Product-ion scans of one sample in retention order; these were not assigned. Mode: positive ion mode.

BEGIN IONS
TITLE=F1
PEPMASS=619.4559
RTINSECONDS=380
133.0840 15
177.1084 9
195.0010 16
226.9496 12
247.2072 9
275.2222 9
313.2714 14
327.1248 10
335.2487 12
385.2209 11
391.8311 10
467.1225 9
483.9659 10
491.2863 15
517.2388 10
524.1509 11
524.6431 10
551.3628 10
574.2877 9
597.0107 10
617.3092 15
617.4246 100
END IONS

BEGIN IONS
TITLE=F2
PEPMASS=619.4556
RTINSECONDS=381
119.0503 19
141.0724 25
211.0953 16
291.2428 23
293.1739 16
308.9402 15
362.7350 21
397.0689 19
419.1768 20
424.9173 15
433.7754 19
448.8221 20
452.3201 16
523.1448 15
530.7929 15
548.3089 16
558.5438 15
577.2300 15
616.5242 16
617.2591 15
617.4180 100
617.5027 16
END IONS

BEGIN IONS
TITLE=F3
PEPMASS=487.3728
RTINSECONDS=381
90.9719 12
144.0954 17
146.1068 12
147.0658 15
150.0715 16
165.0901 19
167.1037 12
173.1311 13
176.0659 12
187.0791 13
229.1843 14
246.1865 15
247.2056 12
287.9291 13
303.1328 12
309.2202 14
358.0612 13
359.2062 52
371.2678 14
417.1784 13
485.3431 100
485.7895 14
END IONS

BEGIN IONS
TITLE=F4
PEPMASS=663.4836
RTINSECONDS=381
136.9216 67
151.1462 58
166.0274 64
171.0346 55
177.1239 57
239.2443 63
255.2273 64
313.2721 60
367.1453 58
371.2333 55
392.0718 63
403.9515 57
450.0541 69
459.2885 72
489.3668 90
512.2316 57
514.2831 66
584.1218 61
603.7311 70
612.7183 60
642.4775 61
661.4495 100
END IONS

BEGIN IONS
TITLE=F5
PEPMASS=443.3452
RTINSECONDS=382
136.0613 37
147.0803 36
147.9578 44
153.9954 37
165.0903 31
191.1049 30
231.9161 36
240.2397 44
254.1220 33
293.0614 33
301.2265 46
304.8852 30
329.1982 31
333.1351 31
336.2117 33
357.1429 33
378.1872 41
399.2213 31
423.2983 35
441.2704 56
441.3296 100
441.7653 39
END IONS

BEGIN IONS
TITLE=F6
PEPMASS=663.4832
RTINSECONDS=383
145.0502 25
149.1075 26
160.0933 20
251.0947 22
283.0229 24
321.0092 20
354.2188 26
357.2002 35
423.3187 20
442.2475 24
451.7657 19
463.1438 20
469.3451 20
492.5904 21
524.2150 21
540.8267 25
587.8941 20
603.3203 19
610.1050 27
657.2311 23
661.2835 21
661.4446 100
END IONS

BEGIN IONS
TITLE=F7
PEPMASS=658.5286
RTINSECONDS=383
123.0817 58
134.0813 57
177.1173 84
199.0210 80
257.1194 65
283.0053 80
293.1738 58
313.2766 71
337.9876 58
375.2243 70
461.2825 62
467.2691 65
505.3450 61
543.3150 65
553.4332 68
569.2246 91
590.3481 74
607.3699 72
614.7546 100
641.4948 93
642.4774 70
643.3605 62
END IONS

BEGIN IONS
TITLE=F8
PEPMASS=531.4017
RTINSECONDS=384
97.0635 12
147.1139 13
193.1239 11
200.9741 11
208.0495 12
221.1387 13
249.0392 10
258.0966 11
297.1123 13
338.2469 11
383.1297 13
390.2448 11
403.1512 12
404.2509 11
408.1981 11
436.2030 11
437.2095 12
504.7718 12
506.2753 11
507.1893 12
515.3300 11
529.3677 100
END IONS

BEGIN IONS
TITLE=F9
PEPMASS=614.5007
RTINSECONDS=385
145.0955 66
177.1110 97
194.9953 62
227.0856 72
262.2216 71
265.1010 62
317.3818 84
415.1112 66
438.3589 79
486.2055 78
499.2467 100
499.3179 64
528.1542 67
538.7035 76
548.8395 88
564.2394 74
568.2176 81
571.8004 71
577.3199 67
586.1188 74
598.4640 76
611.8309 76
END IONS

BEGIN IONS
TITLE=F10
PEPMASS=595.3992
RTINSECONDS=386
127.1443 74
156.0968 76
227.1308 86
227.2388 72
229.1178 84
262.0994 72
263.0733 100
265.2601 76
267.1792 76
267.2118 86
313.2789 95
371.2407 81
416.2315 93
423.7650 76
455.0583 79
458.2055 72
509.2679 72
555.1760 81
575.3997 84
584.8864 88
592.3500 90
593.3643 96
END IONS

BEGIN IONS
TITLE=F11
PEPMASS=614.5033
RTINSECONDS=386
167.1113 54
239.1518 57
256.0322 63
287.9863 54
313.1451 55
313.2742 100
333.1312 68
363.9297 53
411.3086 64
421.2449 58
433.8663 50
445.0560 51
446.8590 63
474.7500 61
518.1626 53
531.1594 54
532.0221 58
534.1129 53
572.1578 57
597.4485 53
611.3514 47
612.3505 63
END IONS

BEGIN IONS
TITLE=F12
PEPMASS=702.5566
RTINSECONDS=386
113.0008 71
189.0742 82
217.0705 71
251.1324 74
265.1661 73
405.2202 71
407.0291 81
419.1805 74
421.2490 69
448.1558 89
530.3478 69
535.2957 84
544.4751 100
570.3455 69
633.2683 92
634.1351 74
649.7518 69
655.1151 77
685.3221 69
685.5155 100
687.4078 73
698.3464 71
END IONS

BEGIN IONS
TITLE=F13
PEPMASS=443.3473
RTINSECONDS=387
133.0807 9
143.0699 9
192.0713 8
194.0297 8
198.1040 11
203.1443 9
224.0404 13
228.9735 10
263.2286 9
315.1775 21
356.1582 12
376.8764 10
377.1933 9
377.2242 9
379.2486 9
406.7009 9
407.8652 12
415.2823 9
433.1830 9
437.8473 10
441.3182 100
441.7626 17
END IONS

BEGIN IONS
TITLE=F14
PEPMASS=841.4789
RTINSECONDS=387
97.0911 62
151.0802 58
159.0776 56
165.0569 71
167.1423 56
247.9165 81
259.1960 57
313.2744 57
487.1812 60
531.0591 61
581.3929 68
585.2486 60
586.2094 100
597.3878 62
659.3608 94
679.4020 74
682.4186 58
744.2950 77
778.5734 58
798.4128 57
838.6314 86
839.6937 65
END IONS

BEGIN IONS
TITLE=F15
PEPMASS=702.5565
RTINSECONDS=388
133.0830 51
177.0180 64
177.1080 69
226.9451 55
280.0043 54
286.0916 61
288.1183 57
302.0908 54
365.2526 61
373.2649 57
458.0739 51
474.2129 61
521.3984 72
521.8484 59
529.5604 51
557.1244 54
580.8844 54
629.7679 69
655.1616 53
664.3223 55
685.5217 100
699.3913 85
END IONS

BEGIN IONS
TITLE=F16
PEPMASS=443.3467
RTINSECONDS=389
120.9996 16
154.9454 13
177.1001 15
213.0023 17
224.0369 14
241.0332 15
242.9310 17
259.1373 12
334.1677 19
347.1637 16
395.2191 18
401.1432 20
402.2574 12
404.8282 12
407.2063 17
409.2813 12
409.7646 14
418.1786 12
432.2225 14
437.2895 12
441.2694 25
441.3149 100
END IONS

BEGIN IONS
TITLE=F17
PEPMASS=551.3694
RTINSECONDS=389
121.1003 71
134.0929 73
176.0951 95
191.0004 83
199.0911 88
200.1205 90
201.0873 78
209.0444 76
220.9527 71
226.9481 73
237.0943 78
271.2615 81
311.1762 86
313.2685 81
350.8894 78
383.1344 85
415.2621 86
419.1606 100
429.7228 73
439.2310 75
503.6644 76
510.5125 83
END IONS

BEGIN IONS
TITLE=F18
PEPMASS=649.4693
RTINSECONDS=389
97.0401 67
192.0443 88
235.0303 65
236.0291 73
313.2726 70
314.2876 70
319.1364 70
319.2289 63
326.8801 85
356.9437 77
409.2893 85
441.1143 82
469.3712 80
474.1393 75
511.0517 67
547.9922 67
549.6101 70
591.9550 68
597.7946 80
605.7887 77
629.1787 87
647.3348 100
END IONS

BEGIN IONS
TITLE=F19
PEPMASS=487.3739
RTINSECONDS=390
147.1140 10
159.0022 11
180.0815 10
184.0371 14
186.1246 13
199.0939 11
245.2130 12
259.1498 12
275.9293 15
282.1127 16
313.2747 11
317.1198 11
319.1254 10
321.0839 12
329.0932 12
404.1793 13
409.6836 11
413.7016 12
471.3065 12
485.2716 16
485.3453 100
485.7841 12
END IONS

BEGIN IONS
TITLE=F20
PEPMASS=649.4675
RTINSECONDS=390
149.0953 73
194.9066 93
207.1034 87
218.0833 77
226.9438 75
265.2439 73
277.1406 72
308.2093 68
308.7022 78
332.2310 63
350.2033 68
446.1904 85
463.6963 100
498.2338 78
504.7767 72
513.7368 75
549.3436 77
569.7943 77
582.2709 65
646.3218 83
647.0658 77
647.4219 78
END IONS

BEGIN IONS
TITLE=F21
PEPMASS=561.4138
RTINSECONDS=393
124.0729 72
159.1177 75
241.0948 87
247.0241 100
265.1889 58
299.0645 70
335.9234 75
344.8497 77
347.0782 63
357.2203 68
366.3410 58
379.0352 78
414.7672 58
475.3271 60
477.1905 82
504.8619 63
516.2618 68
520.0038 73
529.4959 62
558.2286 63
559.2617 97
END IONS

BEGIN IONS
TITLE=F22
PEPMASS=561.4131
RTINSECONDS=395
101.9875 52
153.0559 52
212.0913 58
221.1273 51
235.0398 62
244.0988 59
263.1253 56
319.0369 64
343.1703 54
356.9475 66
366.9434 63
396.1812 61
399.3668 100
400.3716 51
401.2681 54
430.2512 57
463.6583 61
471.7545 51
491.2180 63
499.1678 62
521.1758 58
559.3134 60
END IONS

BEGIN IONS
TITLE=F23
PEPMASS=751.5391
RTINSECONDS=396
178.1134 46
213.0721 46
313.2688 86
329.0287 42
335.2529 51
341.1824 49
341.3074 43
403.1122 44
450.3289 51
505.3544 46
585.8214 48
609.2358 49
611.6945 46
652.2089 52
689.7328 60
690.6531 59
703.0469 47
747.5640 87
748.3024 47
748.5651 100
749.3831 62
749.5194 46
END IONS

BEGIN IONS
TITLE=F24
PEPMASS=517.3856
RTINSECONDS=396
94.0636 66
103.0374 81
109.1042 70
140.0673 81
186.9649 66
197.0047 85
244.1113 76
249.1340 80
261.1308 66
359.0753 64
379.1596 80
382.2780 70
392.1352 91
401.0808 83
415.4001 83
430.2595 95
440.2203 64
443.2656 66
457.1715 64
471.3051 70
491.1696 100
514.7937 80
END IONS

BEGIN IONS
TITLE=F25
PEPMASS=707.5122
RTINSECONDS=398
111.0418 17
131.0883 18
133.0660 19
137.0963 20
177.1119 30
225.1106 55
313.2744 55
319.0614 18
331.2848 18
463.3425 100
464.3423 49
465.2504 30
481.3457 20
539.2808 23
540.2803 27
548.4048 21
647.7241 20
703.5340 23
704.5429 22
705.3954 21
705.4902 24
705.5333 26
END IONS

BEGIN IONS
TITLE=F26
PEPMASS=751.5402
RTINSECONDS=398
121.0630 54
205.9279 68
250.1966 64
270.9846 100
315.2229 64
323.2487 52
407.1938 57
419.1479 58
463.3449 60
477.3263 57
482.2469 50
489.3445 62
496.0682 55
584.2416 51
599.3522 63
616.8507 55
653.2418 54
693.5162 52
720.3546 49
729.0772 54
734.4773 49
749.4905 52
END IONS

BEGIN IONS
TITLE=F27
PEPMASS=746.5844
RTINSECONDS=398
142.0717 50
144.0953 44
194.9955 56
230.9894 40
247.0334 53
264.9684 39
276.2287 45
277.1505 53
360.8873 42
419.1317 42
451.7147 51
475.0623 38
512.1457 38
526.2080 44
566.4830 46
567.4924 50
577.2320 45
585.2330 40
699.3882 46
710.5328 44
743.3724 80
744.3643 100
END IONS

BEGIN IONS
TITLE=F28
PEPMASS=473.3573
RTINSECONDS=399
139.0747 85
148.9930 65
154.0865 74
171.0629 59
188.9180 85
203.1070 75
219.1395 63
228.0523 88
316.0959 100
317.0875 59
328.7246 57
332.1833 63
347.1629 51
350.2029 59
355.7406 51
387.0586 68
401.0040 51
416.1213 59
431.1717 56
450.2601 82
471.1939 65
471.2563 65
END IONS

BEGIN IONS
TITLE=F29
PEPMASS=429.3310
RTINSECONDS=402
134.9769 57
157.9823 51
159.0046 48
159.0473 42
226.9598 54
275.8597 42
277.1173 54
295.1329 63
307.2701 47
308.2267 42
313.2665 62
319.2213 45
346.1220 41
369.2263 45
377.1386 55
378.3416 43
393.4756 44
401.0363 60
407.1977 49
411.3206 43
427.8115 100
END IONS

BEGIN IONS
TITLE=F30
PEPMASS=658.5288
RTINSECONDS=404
74.8801 21
113.1340 23
133.0853 36
162.1190 26
177.1147 23
223.1558 22
227.1426 22
250.8516 25
280.0437 29
311.2632 25
314.2763 21
315.2791 41
316.2836 28
328.2774 21
411.3091 24
412.3251 27
484.3903 26
591.4115 24
604.5030 22
609.1557 26
641.4821 100
642.4871 55
END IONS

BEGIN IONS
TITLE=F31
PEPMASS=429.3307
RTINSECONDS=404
151.0408 77
169.0282 55
214.9175 50
221.1298 54
225.9384 48
271.8578 44
273.0898 51
274.3279 51
281.9353 50
293.1904 49
321.0265 54
334.1270 46
342.2116 45
354.1134 51
364.1648 44
369.1380 49
385.1307 50
398.2469 57
405.1718 44
409.3569 43
415.2774 50
427.8124 100
END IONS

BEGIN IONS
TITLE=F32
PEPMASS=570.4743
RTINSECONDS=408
111.1131 12
133.0820 13
134.0904 13
175.0979 12
177.1113 25
244.8983 14
265.1608 12
283.1734 14
284.1790 14
301.0328 16
313.2679 22
315.2906 20
371.2256 60
384.2723 12
411.3369 14
439.2681 15
531.7742 13
552.9039 14
553.4264 100
554.4334 47
555.2697 13
568.3224 12
END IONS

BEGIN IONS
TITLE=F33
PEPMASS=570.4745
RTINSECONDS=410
91.0554 13
131.0632 9
133.0843 13
135.0902 8
177.1094 23
184.2153 9
221.1379 12
243.8374 9
271.2611 15
302.0765 10
315.2818 11
335.1685 10
353.2453 9
371.2244 35
371.2646 11
461.2266 10
532.7781 10
535.3232 10
549.4834 9
553.4304 100
554.4320 37
555.4329 16
END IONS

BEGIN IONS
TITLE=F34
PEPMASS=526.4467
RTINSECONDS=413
121.0673 10
132.9910 8
133.0845 13
177.1099 15
195.1205 12
221.1351 8
223.1441 8
271.2686 13
315.2875 10
327.2017 44
328.2040 10
338.2654 9
355.1293 8
416.2151 10
422.2012 12
428.6996 9
508.5110 10
509.4017 100
509.4780 8
510.4077 25
511.4142 15
523.3127 8
END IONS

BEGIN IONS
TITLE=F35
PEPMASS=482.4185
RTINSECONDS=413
97.0282 9
99.1155 9
113.1335 12
133.0840 17
134.0927 13
142.9388 8
177.1100 26
178.1152 10
183.2110 8
221.1388 9
230.8653 10
239.1468 11
267.0653 8
283.1754 48
284.1814 20
407.2137 11
436.2864 9
440.0943 10
465.3784 100
466.3756 24
467.3803 16
479.2487 13
END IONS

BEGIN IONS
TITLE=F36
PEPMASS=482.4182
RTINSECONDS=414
133.0857 18
177.1112 21
178.1156 8
179.0838 10
186.0919 8
221.1317 9
265.1614 8
271.2593 18
273.2839 8
283.1747 50
284.1761 10
291.1391 9
316.2942 9
350.2067 10
378.2639 8
421.3371 8
464.2617 8
465.3789 100
466.3791 36
467.4061 8
474.2856 9
480.3513 10
END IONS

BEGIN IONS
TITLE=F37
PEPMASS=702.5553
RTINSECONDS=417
123.0131 100
151.1435 67
226.9507 100
231.1768 86
240.1159 79
253.0725 71
287.1221 79
288.0705 93
297.6889 93
315.0636 69
333.0292 79
347.2631 93
357.0971 74
496.9148 74
498.3399 88
519.8352 78
521.2792 84
546.2221 76
685.5247 95
697.5781 69
699.4148 78
700.3774 71
END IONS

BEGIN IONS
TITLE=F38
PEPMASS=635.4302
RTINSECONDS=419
119.0480 12
145.0524 12
146.0224 13
188.1065 14
192.1019 13
221.1388 13
301.0776 13
313.1766 14
333.1093 12
349.1871 12
371.1715 15
371.2329 13
425.0728 13
427.8017 13
430.9285 11
438.9009 13
457.7325 12
463.3362 28
529.2573 15
566.3880 12
614.8675 12
633.4545 100
END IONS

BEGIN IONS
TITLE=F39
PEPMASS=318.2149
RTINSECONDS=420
124.9411 26
149.0442 32
165.0516 43
189.0385 29
197.9777 34
210.1534 28
227.0977 38
233.0629 30
237.8853 27
263.2411 29
274.0611 34
277.1040 26
278.2117 29
279.0356 33
282.7247 36
301.2082 22
314.9013 26
315.2616 34
316.1634 31
316.2229 100
END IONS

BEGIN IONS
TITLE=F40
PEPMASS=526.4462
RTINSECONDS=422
133.0854 17
146.8534 8
177.1129 27
183.2066 11
199.0236 6
267.3028 6
271.2611 9
315.2788 8
327.2014 84
328.2033 23
338.1593 10
365.0886 7
403.1795 8
421.1305 7
422.1849 7
432.1930 7
442.2179 9
508.5098 18
509.4046 100
510.4088 24
511.4032 9
523.8593 7
END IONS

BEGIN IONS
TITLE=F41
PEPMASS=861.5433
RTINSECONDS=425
117.0887 52
133.0852 40
189.1179 40
206.9974 55
227.0999 47
250.1997 42
259.1946 45
260.1472 46
313.2694 100
313.3212 43
335.1503 46
386.1277 38
444.2040 37
462.1974 50
605.2759 58
606.2811 82
621.2902 38
659.3565 52
699.4566 76
700.4886 46
842.4286 46
848.4528 38
END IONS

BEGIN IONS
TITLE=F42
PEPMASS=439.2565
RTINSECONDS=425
97.1047 90
112.9923 69
139.0748 77
214.1131 68
241.1088 77
285.0184 65
288.9226 66
299.0953 66
303.0078 73
307.0608 68
328.1803 87
333.8872 90
335.0993 74
347.2597 79
358.2115 71
388.1954 76
400.2396 69
418.2031 65
420.3385 65
422.3526 100
423.2407 71
424.3510 60
END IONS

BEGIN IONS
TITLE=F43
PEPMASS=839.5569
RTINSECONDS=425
59.9427 10
167.1433 19
195.0038 10
239.2431 11
255.0491 9
259.0921 9
259.1905 100
260.1909 18
313.2697 35
313.3179 9
314.2804 20
331.2828 10
332.2962 10
410.1993 10
497.4153 42
498.4203 17
515.4279 31
516.4306 34
749.7556 9
799.0981 10
837.3759 10
839.5641 10
END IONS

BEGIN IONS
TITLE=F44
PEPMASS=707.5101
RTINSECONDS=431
185.0942 78
189.0823 70
205.0861 70
211.2078 75
226.9549 100
239.2286 76
279.0555 75
283.0661 88
291.2275 70
331.2882 75
361.1820 70
437.2971 76
451.2205 75
478.7477 78
486.3066 82
525.4141 87
539.3155 85
593.3542 73
632.2416 78
635.7747 90
656.2562 78
705.3836 87
END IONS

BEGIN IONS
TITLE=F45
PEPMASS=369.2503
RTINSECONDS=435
95.8614 57
131.0815 48
138.9669 48
149.1148 47
173.1310 44
210.9621 49
213.1096 46
221.7965 48
256.9024 100
259.0409 52
259.1210 51
263.1638 49
274.8196 43
283.2069 56
288.3141 47
327.2113 56
367.1604 65
END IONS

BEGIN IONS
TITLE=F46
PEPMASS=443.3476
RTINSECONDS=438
137.0636 77
169.9014 71
243.1386 100
248.1168 71
253.0188 67
261.1013 74
271.0612 88
306.8724 74
308.0485 74
330.1988 82
364.0321 82
366.2226 74
375.2394 70
377.7302 80
384.7522 92
405.2000 71
410.3524 74
433.7915 82
437.2139 73
441.2636 83
441.3519 70
441.7672 91
END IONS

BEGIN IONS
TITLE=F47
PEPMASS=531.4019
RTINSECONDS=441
136.9377 42
192.9607 42
229.0573 50
242.1711 51
246.1080 41
300.2664 60
313.2187 53
324.6741 41
381.1688 48
400.4424 43
411.1548 52
415.1273 55
424.6909 43
426.7565 56
457.3235 49
485.2975 43
510.5245 68
511.3955 43
526.7372 54
529.2792 100
529.3492 59
529.4036 46
END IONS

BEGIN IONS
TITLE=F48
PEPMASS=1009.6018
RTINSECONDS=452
150.0959 50
220.0897 48
226.9471 65
286.9304 46
313.2933 48
348.0962 100
374.2420 45
414.1434 49
475.3144 52
477.1632 68
535.1765 47
591.2245 51
659.3610 50
660.3623 76
711.1437 47
731.3715 53
827.4507 87
828.4623 91
858.4194 67
922.5214 45
938.5309 63
1007.5833 90
END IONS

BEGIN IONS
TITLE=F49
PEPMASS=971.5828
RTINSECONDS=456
163.9486 29
165.1039 27
200.1114 26
213.1092 27
229.1084 28
239.2406 28
279.1649 44
313.2712 100
314.2801 73
315.1906 34
418.8864 31
451.3036 33
452.3782 32
453.3651 35
497.2915 28
628.4496 41
647.4545 27
659.3585 35
715.3060 71
788.5105 30
788.5883 28
809.4766 27
END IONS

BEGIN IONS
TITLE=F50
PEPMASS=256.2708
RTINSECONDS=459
111.0774 60
117.0908 46
135.0046 56
157.0132 47
164.0508 68
184.9453 50
193.1073 69
195.1385 42
197.0272 62
204.1438 58
209.1879 64
214.0024 53
214.9144 100
215.0372 55
232.9293 74
235.1458 63
237.0143 51
END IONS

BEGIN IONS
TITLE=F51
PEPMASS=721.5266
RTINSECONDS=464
158.9971 29
169.0128 47
189.0851 30
198.1094 26
285.2335 32
313.2719 49
323.1234 31
335.1467 26
391.2129 29
427.7196 30
450.0538 27
457.8349 30
479.1792 26
539.2954 26
584.7709 34
601.2929 38
601.4686 26
667.0483 33
719.1212 28
719.1906 28
719.4008 100
719.4734 28
END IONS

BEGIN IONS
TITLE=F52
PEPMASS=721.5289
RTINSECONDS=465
135.0532 40
175.9682 36
226.9569 39
275.0770 35
313.2710 79
314.2802 35
324.8718 53
378.3224 41
424.3306 36
481.3775 41
510.3187 38
524.1602 43
528.4064 35
556.5134 35
560.2899 42
561.4373 37
608.8126 38
621.3151 36
705.8615 40
706.9935 36
717.5822 40
719.4011 100
END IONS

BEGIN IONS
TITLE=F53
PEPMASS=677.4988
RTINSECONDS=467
148.0329 81
157.1082 81
158.9672 74
189.0771 88
226.9513 91
243.1388 79
257.2472 78
263.1317 79
270.9665 90
301.2680 78
313.2757 76
356.0756 76
373.1917 74
445.2538 93
502.8160 78
522.8582 95
546.8001 83
563.2433 83
579.7720 98
581.0906 79
627.6619 100
675.3748 97
END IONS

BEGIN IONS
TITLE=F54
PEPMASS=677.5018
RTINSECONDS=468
117.0543 86
158.9662 94
187.1089 82
278.8264 77
316.0965 97
333.0442 74
339.2841 74
392.2096 76
402.1893 86
437.1185 100
491.2572 77
523.3433 84
576.5223 77
610.7737 87
612.7822 79
621.7520 76
632.4442 98
635.3488 87
657.8129 92
659.4933 76
659.5649 81
675.9658 79
END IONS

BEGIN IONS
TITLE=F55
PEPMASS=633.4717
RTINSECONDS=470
216.0598 37
226.9477 38
227.9652 41
272.1664 43
279.1551 40
309.1846 38
362.9306 63
396.2041 38
403.1072 37
416.8688 44
430.9083 66
475.3221 39
476.3250 39
506.2484 61
517.2564 45
552.2484 37
560.1809 38
599.4100 55
607.8154 47
631.3209 56
631.3987 100
631.4859 53
END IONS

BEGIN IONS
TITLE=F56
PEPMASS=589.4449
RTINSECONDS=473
142.9368 36
144.9785 30
147.1433 28
239.1523 28
389.9078 28
404.6924 32
425.2092 28
441.2485 35
451.2462 43
471.8889 27
478.1815 30
498.3370 28
501.2425 27
507.4418 27
510.8099 32
522.2173 27
524.2432 28
525.8074 30
564.7659 33
565.1255 32
571.4356 32
587.3203 100
END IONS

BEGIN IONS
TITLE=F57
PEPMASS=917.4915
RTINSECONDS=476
89.0027 47
199.0967 48
216.9210 48
233.1147 54
242.9835 52
270.9993 71
286.1384 55
313.2814 49
323.0126 54
421.2735 61
453.9763 52
526.2262 59
539.2538 63
583.2482 98
587.3245 53
613.2303 49
711.3235 54
772.2435 49
790.0024 77
814.8892 51
869.9209 53
915.4713 100
END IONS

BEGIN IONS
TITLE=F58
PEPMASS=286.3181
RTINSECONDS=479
80.0917 34
129.9697 26
133.9339 26
147.1166 30
171.1388 26
173.0945 32
176.9571 28
183.1204 38
199.0267 28
207.1839 29
207.2062 38
208.0585 37
211.0607 36
225.2035 30
226.1004 28
242.1469 33
247.0337 27
250.1402 30
266.1201 30
267.2739 29
284.2957 100
284.3315 50
END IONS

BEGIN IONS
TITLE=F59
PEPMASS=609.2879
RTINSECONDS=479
208.1131 47
243.1545 45
304.9757 37
388.1724 45
434.2524 39
476.2783 44
477.2405 45
485.2229 100
486.2110 41
486.2417 38
500.2236 37
503.3251 37
504.2508 40
505.2498 74
516.1989 41
521.1000 41
531.2428 52
532.2339 41
549.2532 49
550.2536 48
559.2399 45
568.4608 46
END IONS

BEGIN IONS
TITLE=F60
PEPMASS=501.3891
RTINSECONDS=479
107.0516 100
111.1134 91
217.0590 83
226.9435 72
243.0179 71
285.8763 84
286.8462 71
290.0574 72
295.1094 95
300.9158 69
308.8495 67
309.1395 84
333.1171 74
335.1180 72
363.1826 69
428.3007 72
438.5223 83
439.2353 79
465.2539 71
498.8076 74
499.2796 83
499.3412 69
END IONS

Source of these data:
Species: Cyanobacteria
Mass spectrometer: maXis
Preparation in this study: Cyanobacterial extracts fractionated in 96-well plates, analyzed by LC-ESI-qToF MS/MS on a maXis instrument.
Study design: A library of chromatographic fractions from cyanobacteria collections was profiled by LC-MS/MS for molecular networking and natural product discovery. Runs are plate-well fractions plus DMSO and solvent blanks; no treatment comparison is designed.
Sample: method: LC-ESI-qToF MS/MS, maXis
Study: Cyanobacteria
